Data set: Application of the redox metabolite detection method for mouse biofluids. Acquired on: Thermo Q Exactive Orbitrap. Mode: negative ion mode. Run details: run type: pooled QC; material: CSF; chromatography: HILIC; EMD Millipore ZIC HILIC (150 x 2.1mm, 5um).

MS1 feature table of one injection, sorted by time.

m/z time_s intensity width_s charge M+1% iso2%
222.915 88 2.3e4 16 - - -
114.936 89 4.3e4 23 - - -
394.965 89 3.3e4 3 - - -
238.128 89 2.6e4 9 - - -
310.878 89 2.3e4 24 - - -
240.059 89 1.9e4 12 - - -
400.868 89 1.9e4 12 - - -
123.009 89 1.8e4 15 - - -
100.986 91 2.3e5 39 - - -
93.019 91 3.8e4 15 - - -
166.023 91 1.8e4 21 - - -
334.896 92 3.3e4 9 - - -
199.134 92 3.0e4 42 - - -
170.082 92 2.2e4 45 - - -
482.349 92 1.9e4 5 - - -
149.061 94 2.4e4 42 - - -
167.108 94 1.8e4 12 - - -
185.118 95 3.6e4 65 - - -
206.163 95 1.8e4 36 - - -
123.045 95 1.8e4 8 - - -
268.236 97 2.6e4 7 - - -
194.940 97 2.0e4 23 - - -
236.174 97 1.9e4 6 - - -
134.047 98 3.1e4 11 - - -
138.942 98 2.4e4 35 - - -
94.993 100 4.2e4 115 - - -
93.019 100 4.0e4 12 - - -
236.105 100 2.2e4 5 - - -
113.097 100 1.9e4 15 - - -
157.051 101 2.8e4 44 - - -
233.191 103 2.6e4 5 - - -
80.012 103 1.9e4 8 - - -
169.087 106 4.3e4 48 - - -
213.143 106 2.1e4 30 - - -
213.150 106 2.1e4 14 - - -
86.025 106 1.8e4 6 - - -
183.139 107 2.2e4 11 - - -
139.077 107 2.0e4 26 - - -
96.970 107 1.9e4 39 - - -
134.047 109 3.4e4 11 - - -
173.118 109 2.2e4 33 - - -
126.020 109 2.1e4 21 - - -
313.079 110 4.8e4 14 1 18 -
435.958 110 2.5e4 6 - - -
165.997 112 2.2e4 20 - - -
212.075 112 2.2e4 27 - - -
168.030 112 1.8e4 11 - - -
485.992 113 4.5e4 9 - - -
349.009 113 3.2e4 9 - - -
311.099 113 3.1e4 9 - - -
522.911 113 2.7e4 9 - - -
141.056 113 2.7e4 21 - - -
280.953 113 2.6e4 6 - - -
276.987 113 2.4e4 6 - - -
394.965 113 2.1e4 8 - - -
350.016 113 2.0e4 4 - - -
153.992 113 1.9e4 21 - - -
224.002 113 1.8e4 3 - - -
347.035 115 1.9e5 9 1 19 -
321.002 115 9.8e4 9 - - -
320.002 115 8.9e4 9 - - -
440.953 115 6.6e4 11 - - -
506.979 115 6.1e4 8 - - -
416.947 115 5.8e4 9 1 20 -
332.006 115 5.8e4 8 - - -
391.025 115 4.2e4 8 - - -
492.963 115 4.0e4 9 - - -
227.997 115 2.5e5 11 - - -
454.969 115 1.3e5 9 1 17 -
832.988 115 9.0e4 8 1 34 -
456.940 115 6.5e4 9 1 23 -
847.006 115 5.8e4 8 - - -
320.993 115 5.0e4 9 - - -
317.990 115 4.1e4 8 - - -
507.974 115 3.5e4 6 1 36 -
260.992 115 3.2e4 8 - - -
275.979 115 3.1e4 9 - - -
818.973 115 2.8e4 8 - - -
180.012 115 2.7e4 9 - - -
112.040 115 2.5e4 15 - - -
290.990 115 2.5e4 5 - - -
240.059 116 2.7e4 18 - - -
291.003 116 1.1e5 10 1 21 12
152.989 116 8.2e4 12 - - -
274.001 116 3.9e4 9 - - -
471.976 116 3.6e4 9 - - -
334.993 116 3.3e4 9 - - -
221.182 116 2.9e4 29 - - -
265.163 116 2.5e4 8 - - -
341.115 116 2.0e4 6 - - -
437.241 116 2.0e4 17 - - -
582.946 116 1.9e4 10 - - -
493.958 116 1.9e4 12 - - -
322.005 116 1.9e4 9 - - -
275.008 118 9.0e4 9 1 15 -
239.060 118 1.8e5 21 - - -
547.963 118 1.5e5 11 1 27 -
458.969 118 2.7e4 6 - - -
229.001 118 2.3e4 8 - - -
295.207 118 2.2e4 3 - - -
